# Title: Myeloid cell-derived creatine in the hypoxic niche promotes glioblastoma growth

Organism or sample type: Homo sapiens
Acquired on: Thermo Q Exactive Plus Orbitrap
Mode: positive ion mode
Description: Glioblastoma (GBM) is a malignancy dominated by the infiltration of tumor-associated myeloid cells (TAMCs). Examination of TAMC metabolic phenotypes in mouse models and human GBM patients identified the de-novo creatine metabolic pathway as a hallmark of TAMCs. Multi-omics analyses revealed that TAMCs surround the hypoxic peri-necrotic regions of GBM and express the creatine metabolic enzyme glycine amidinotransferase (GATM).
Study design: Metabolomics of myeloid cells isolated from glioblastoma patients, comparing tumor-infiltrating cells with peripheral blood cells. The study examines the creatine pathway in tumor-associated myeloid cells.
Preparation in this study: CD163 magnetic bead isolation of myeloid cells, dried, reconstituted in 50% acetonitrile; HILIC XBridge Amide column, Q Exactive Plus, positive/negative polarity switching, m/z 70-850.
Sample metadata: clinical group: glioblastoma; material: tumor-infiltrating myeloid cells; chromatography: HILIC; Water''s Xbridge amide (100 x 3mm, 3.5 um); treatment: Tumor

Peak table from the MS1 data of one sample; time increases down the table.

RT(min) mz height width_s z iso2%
9.90 430.8709 7.4e4 10 - -
9.90 372.8291 7.3e4 8 - -
9.90 538.7443 7.0e4 16 - -
9.90 318.9180 6.9e4 12 - -
9.90 320.8783 6.9e4 10 - -
9.90 638.6988 6.9e4 12 - -
9.90 330.8184 6.7e4 10 - -
9.90 358.8344 6.4e4 12 - -
9.90 436.8082 6.2e4 10 - -
9.90 352.7611 6.2e4 14 - -
9.90 640.6975 5.8e4 10 - -
9.90 440.7861 5.4e4 12 - -
9.90 314.8445 5.1e4 12 - -
9.90 414.7616 4.9e4 18 - -
9.90 522.7704 4.8e4 14 - -
9.90 212.8700 4.8e4 14 - -
9.90 276.8502 4.5e4 10 - -
9.90 292.8817 4.4e4 10 - -
9.90 376.9298 3.8e4 16 - -
9.90 614.6726 3.7e4 12 - -
9.90 140.0817 3.7e4 16 - -
9.90 269.1075 3.6e4 50 - -
9.90 536.7647 3.6e4 10 - -
9.90 434.8291 3.6e4 8 - -
9.90 300.8114 3.6e4 14 - -
9.90 598.6999 3.4e4 18 - -
9.90 596.7015 3.4e4 18 - -
9.90 478.7422 3.3e4 8 - -
9.90 376.8062 3.1e4 10 - -
9.90 280.9493 3.0e4 16 - -
9.90 452.7174 3.0e4 12 - -
9.90 244.7922 2.9e4 22 - -
9.90 396.7903 2.9e4 18 - -
9.90 292.8537 2.8e4 14 - -
9.90 310.8288 2.7e4 8 - -
9.90 326.7374 2.6e4 14 - -
9.90 250.8652 2.5e4 24 - -
9.90 220.9224 2.1e4 18 - -
9.90 386.7402 2.1e4 14 - -
9.90 196.1179 2.1e4 38 - -
